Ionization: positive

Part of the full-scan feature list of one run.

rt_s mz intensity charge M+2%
1003 633.604 4.6e1 - -
1003 599.499 2.9e1 - -
1003 326.878 2.2e1 - -
1003 521.492 2.0e1 - -
1003 687.621 2.0e1 - -
1004 664.658 6.1e1 - -
1004 537.516 3.5e1 - -
1004 357.260 1.4e1 - -
1004 197.970 1.1e1 - -
1004 563.519 4.5e1 - -
1004 613.182 3.5e1 - -
1004 613.533 3.0e1 - -
1004 186.148 2.1e1 - -
1005 522.502 5.1e1 - -
1005 724.681 2.1e1 - -
1005 530.832 1.9e1 - -
1005 593.569 5.1e1 - -
1005 631.582 4.4e1 - -
1005 700.664 3.3e1 - -
1005 129.986 2.9e1 - -
1005 612.522 2.7e1 - -
1005 399.302 2.3e1 - -
1005 484.483 2.1e1 - -
1005 486.490 1.9e1 - -
1006 565.541 5.3e1 - -
1006 553.545 5.0e1 - -
1006 621.601 4.6e1 - -
1006 652.669 4.4e1 - -
1006 566.889 4.3e1 - -
1006 688.658 4.0e1 - -
1006 556.561 3.7e1 - -
1006 508.482 3.7e1 - -
1006 469.924 3.6e1 - -
1006 676.667 5.3e1 - -
1006 670.633 4.0e1 - -
1006 528.538 2.2e1 - -
1007 561.510 3.0e1 - -
1007 517.426 1.6e1 - -
1007 721.753 1.3e1 - -
1007 740.703 1.2e1 - -
1007 672.629 5.2e1 - -
1007 510.491 5.0e1 - -
1007 549.509 3.4e1 - -
1007 397.317 2.2e1 - -
1007 495.465 1.9e1 - -
1008 588.534 6.5e1 - -
1008 534.489 6.2e1 - -
1008 619.590 5.1e1 - -
1008 678.683 4.3e1 - -
1008 702.685 4.0e1 - -
1008 498.900 3.6e1 - -
1008 525.512 3.4e1 - -
1008 716.684 3.1e1 - -
1008 494.456 3.0e1 - -
1008 429.302 2.8e1 - -
1008 938.737 1.3e1 - -
1009 574.515 6.2e1 - -
1009 688.670 5.3e1 - -
1009 686.657 4.2e1 - -
1009 443.329 2.3e1 - -
1009 545.474 2.0e1 - -
1009 724.689 1.9e1 - -
1009 589.534 4.5e1 - -
1009 558.494 4.3e1 - -
1009 569.571 4.0e1 - -
1009 684.641 3.8e1 - -
1009 527.536 2.3e1 - -
1009 493.425 1.8e1 - -
1010 607.588 6.3e1 - -
1010 532.479 4.1e1 - -
1010 663.649 3.1e1 - -
1010 533.474 2.8e1 - -
1010 480.445 2.4e1 - -
1010 692.705 3.9e1 - -
1010 598.617 3.4e1 - -
1010 490.427 1.6e1 - -
1010 371.279 1.5e1 - -
1011 526.517 6.1e1 - -
1011 714.677 3.1e1 - -
1011 129.989 2.4e1 - -
1011 610.166 2.1e1 - -
1011 705.664 1.9e1 - -
1011 575.522 4.5e1 - -
1011 537.510 4.2e1 - -
1011 649.628 4.1e1 - -
1011 693.699 2.6e1 - -
1011 149.016 9.1e0 - -
1012 588.544 6.3e1 - -
1012 103.956 2.2e1 - -
1012 326.878 1.6e1 - -
1012 149.930 1.2e1 - -
1012 674.648 6.6e1 - -
1012 642.589 5.5e1 - -
1012 732.718 2.8e1 - -
1012 777.541 1.6e1 - -
1012 197.974 1.2e1 - -
1012 555.421 9.7e0 - -
1013 593.580 6.1e1 - -
1013 362.922 6.0e1 - -
1013 628.577 5.5e1 - -
1013 615.554 4.5e1 - -
1013 672.625 4.5e1 - -
1013 469.918 2.9e1 - -
1013 712.664 2.7e1 - -
1013 694.705 2.7e1 - -
1013 509.482 2.6e1 - -
1013 521.121 1.3e1 - -
1013 621.602 6.4e1 - -
1013 609.599 6.0e1 - -
1013 574.526 5.4e1 - -
1013 512.514 4.6e1 1 -
1013 111.017 1.6e1 - -
1013 429.297 1.1e1 - -
1014 690.670 5.2e1 - -
1014 566.880 4.9e1 - -
1014 539.524 4.1e1 - -
1014 704.700 3.2e1 - -
1014 494.461 3.0e1 - -
1014 728.695 2.3e1 - -
1014 143.064 2.2e1 - -
1014 644.597 6.6e1 - -
1014 654.609 4.6e1 - -
1014 563.518 4.4e1 - -
1014 564.187 3.5e1 - -
1014 706.697 2.9e1 - -
1014 752.680 1.6e1 - -
1014 625.515 1.4e1 - -
1015 557.084 5.6e1 - -
1015 656.602 5.1e1 - -
1015 603.557 4.7e1 - -
1015 540.148 4.2e1 - -
1015 700.660 4.1e1 - -
1015 686.640 3.7e1 - -
1015 572.504 3.7e1 - -
1015 519.137 3.5e1 3 -
1015 477.397 1.7e1 - -
1015 597.602 4.0e1 - -
1015 558.077 3.2e1 - -
1015 561.500 3.1e1 - -
1015 687.657 2.7e1 - -
1015 304.969 1.3e1 - -
1015 708.491 1.3e1 - -
1016 540.156 4.9e1 - -
1016 544.474 3.2e1 - -
1016 549.501 3.2e1 - -
1016 770.835 2.9e1 - -
1016 598.511 2.0e1 - -
1016 906.799 1.9e1 - -
1016 708.760 1.8e1 - -
1016 738.668 1.4e1 - -
1016 510.503 4.1e1 - -
1016 496.483 3.6e1 - -
1016 506.464 3.1e1 - -
1016 657.588 3.1e1 - -
1016 455.363 3.0e1 - -
1016 681.598 2.6e1 - -
1016 385.291 1.5e1 - -
1017 635.618 5.4e1 - -
1017 574.535 4.6e1 - -
1017 645.602 3.5e1 - -
1017 555.556 3.2e1 - -
1017 498.485 2.7e1 - -
1017 707.707 2.7e1 - -
1017 399.308 2.6e1 - -
1017 505.435 1.6e1 - -
1017 647.616 4.4e1 - -
1017 521.469 2.1e1 - -
1018 649.640 4.3e1 - -
1018 601.525 3.4e1 - -
1018 498.497 3.2e1 - -
1018 542.564 3.0e1 - -
1018 443.325 2.6e1 - -
1018 326.868 1.9e1 - -
1018 543.444 1.7e1 - -
1018 529.416 1.4e1 - -
1019 551.529 4.6e1 - -
1019 661.626 4.4e1 - -
1019 570.588 3.6e1 - -
1019 945.806 1.6e1 - -
1019 729.695 1.6e1 - -
1019 656.603 4.5e1 - -
1019 694.706 3.8e1 - -
1019 519.458 2.4e1 - -
1019 103.954 2.3e1 - -
1019 530.454 2.3e1 - -
1019 625.524 1.9e1 - -
1019 809.839 1.8e1 - -
1020 567.554 6.0e1 - -
1020 511.498 2.8e1 - -
1020 740.682 1.7e1 - -
1020 471.332 1.6e1 - -
1020 699.662 2.2e1 - -
1021 685.430 3.5e1 - -
1021 226.180 3.4e1 - -
1021 652.661 5.3e1 - -
1021 693.698 3.6e1 - -
1022 642.586 5.4e1 - -
1022 627.548 4.3e1 - -
1022 698.662 3.7e1 - -
1022 146.980 3.3e1 - -
1022 671.627 3.0e1 - -
1022 556.477 2.1e1 - -
1022 718.701 4.4e1 - -
1022 530.449 2.4e1 - -
1022 731.691 2.1e1 - -
1022 530.833 2.1e1 - -
1022 673.866 1.7e1 - -
1022 721.760 1.6e1 - -
1023 666.664 6.4e1 - -
1023 553.544 5.9e1 - -
1023 575.510 4.5e1 - -
1023 587.516 3.8e1 - -
1023 414.268 2.6e1 - -
1023 501.338 1.5e1 - -
1023 479.429 1.4e1 - -
1023 569.572 4.9e1 - -
1023 612.530 3.7e1 - -
1023 585.509 3.4e1 - -
1023 542.549 3.1e1 - -
1023 959.566 3.0e1 - -
1023 641.556 3.0e1 - -
1023 809.849 2.0e1 - -
1023 504.459 1.8e1 - -
1024 678.677 5.9e1 1 -
1024 617.565 5.9e1 - -
1024 560.505 5.3e1 - -
1024 760.754 2.1e1 - -
1024 542.442 1.9e1 - -
1024 362.922 6.6e1 - -
1024 635.619 6.3e1 - -
1024 647.623 5.4e1 - -
1024 700.657 4.7e1 - -
1024 654.590 3.7e1 - -
1024 535.497 3.6e1 - -
1024 685.623 3.1e1 - -
1024 611.631 2.9e1 - -
1024 724.641 2.6e1 - -
1024 741.859 2.0e1 - -
1025 631.572 6.2e1 - -
1025 586.525 5.4e1 - -
1025 663.652 4.9e1 - -
1025 643.571 4.6e1 - -
1025 653.656 3.5e1 - -
1025 411.341 2.6e1 - -
1025 454.431 1.7e1 - -
1025 546.494 5.7e1 - -
1025 673.637 4.1e1 - -
1025 545.475 2.4e1 - -
1025 977.786 1.4e1 - -
1026 506.465 3.8e1 - -
1026 146.980 3.7e1 - -
1026 649.630 6.5e1 - -
1026 577.541 6.5e1 - -
1026 700.643 5.0e1 - -
1026 680.687 4.5e1 - -
1026 561.505 4.5e1 - -
1026 570.461 3.1e1 - -
1026 521.484 2.8e1 - -
1026 136.020 1.7e1 - -
1026 585.616 1.7e1 - -
1026 977.750 1.0e1 - -
1027 714.672 4.5e1 - -
1027 527.537 4.4e1 - -
1027 659.607 4.4e1 - -
1027 525.515 4.1e1 - -
1027 802.778 3.3e1 - -
1027 103.956 3.1e1 - -
1027 519.477 2.5e1 - -
1027 751.786 1.5e1 - -
1027 449.361 1.3e1 - -
1027 102.123 1.3e1 - -
1027 656.601 6.6e1 - -
1027 690.680 6.3e1 - -
1027 651.657 4.6e1 - -
1027 734.761 4.1e1 - -
1027 443.328 3.6e1 - -
1027 399.305 3.3e1 - -
1028 508.478 5.8e1 - -
1028 700.659 5.5e1 - -
1028 668.601 4.5e1 - -
1028 689.652 4.4e1 - -
1028 728.705 4.4e1 - -
1028 587.522 4.2e1 - -
1028 703.674 3.9e1 - -
1028 355.283 3.2e1 - -
1028 557.477 3.0e1 - -
1028 406.330 4.7e1 - -
1028 598.516 4.4e1 - -
1028 422.325 4.3e1 - -
1028 556.581 4.3e1 - -
1028 713.667 2.3e1 - -
1028 313.236 2.1e1 - -
1028 583.459 1.9e1 - -
1028 102.088 1.8e1 - -
1029 702.677 4.8e1 - -
1029 569.572 4.7e1 - -
1029 659.617 4.6e1 - -
1029 537.505 4.4e1 - -
1029 129.985 3.2e1 - -
1029 511.488 3.1e1 - -
1029 758.699 2.8e1 - -
1029 667.576 2.3e1 - -
1029 490.412 2.2e1 - -
1029 771.620 1.3e1 - -
1029 1142.713 1.2e1 - -
1029 560.514 6.6e1 - -
1029 603.553 6.4e1 - -
1029 614.559 6.4e1 - -
1029 601.531 5.8e1 - -
1029 656.592 5.7e1 - -
1029 520.479 5.7e1 - -
1029 541.540 4.6e1 - -
1029 535.489 4.2e1 - -
1029 401.937 3.5e1 - -
1029 701.662 3.4e1 - -
1029 605.894 2.5e1 - -
1029 497.487 2.5e1 - -
1029 803.777 1.2e1 - -
1029 779.730 1.0e1 - -
1030 614.546 6.5e1 - -
1030 413.267 6.5e1 - -
1030 512.508 6.2e1 - -
1030 625.618 6.0e1 - -
1030 670.619 5.9e1 - -
1030 704.689 5.7e1 - -
1030 496.478 5.4e1 - -
1030 718.703 5.1e1 - -
1030 613.537 5.0e1 - -
1030 542.554 4.7e1 - -
1030 525.502 3.6e1 - -
1030 717.684 3.1e1 - -
1030 643.581 4.6e1 - -
1030 679.683 4.0e1 - -
1030 480.446 3.7e1 - -
1030 724.650 2.6e1 - -
1030 727.679 2.5e1 - -
1030 713.645 1.7e1 - -
1031 710.657 4.0e1 - -
1031 492.452 3.4e1 - -
1031 521.478 3.2e1 - -
1031 766.748 1.8e1 - -
1031 462.848 1.4e1 - -
1031 672.631 6.5e1 - -
1031 539.528 6.2e1 - -
1031 706.698 5.3e1 - -
1031 406.322 4.6e1 - -
1031 527.530 3.3e1 - -
1031 726.674 3.0e1 - -
1031 530.473 2.9e1 - -
1031 1006.738 1.8e1 - -
1032 589.536 5.7e1 - -
1032 553.540 5.5e1 - -
1032 691.668 4.4e1 - -
1032 732.721 4.3e1 - -
1032 612.622 4.1e1 - -
1032 494.469 3.9e1 - -
1032 544.468 3.4e1 - -
1032 484.482 3.4e1 - -
1032 717.578 1.9e1 - -
1033 570.574 5.8e1 - -
1033 617.565 5.7e1 - -
1033 659.624 4.4e1 - -
1033 587.512 4.4e1 - -
1033 680.692 4.4e1 - -
1033 571.492 2.9e1 - -
1033 719.700 2.8e1 - -
1033 575.393 2.6e1 - -
1033 684.642 4.9e1 - -
1033 714.682 4.1e1 - -
1033 673.885 2.5e1 - -
1033 1210.697 1.7e1 - -
1034 633.602 6.2e1 - -
1034 698.654 4.9e1 - -
1034 586.531 4.9e1 - -
1034 730.707 4.3e1 - -
1034 629.565 4.2e1 - -
1034 653.669 3.9e1 - -
1034 741.855 2.9e1 - -
1034 740.706 2.4e1 - -
1034 545.474 2.2e1 - -
1034 500.505 2.1e1 - -
1034 591.553 6.5e1 - -
1034 639.670 2.9e1 - -
1035 677.650 5.2e1 - -
1035 399.308 5.1e1 - -
1035 728.689 3.9e1 - -
1035 509.481 3.8e1 - -
1035 721.748 2.3e1 - -
1035 877.846 1.8e1 - -
1035 530.830 1.6e1 - -
1035 560.506 6.6e1 - -
1035 687.657 6.0e1 - -
1035 736.528 5.5e1 - -
1035 583.593 5.0e1 - -
1035 515.530 1.3e1 - -
1036 704.696 6.0e1 - -
1036 634.864 5.6e1 - -
1036 731.487 4.6e1 - -
1036 1084.758 4.5e1 - -
1036 539.520 4.4e1 - -
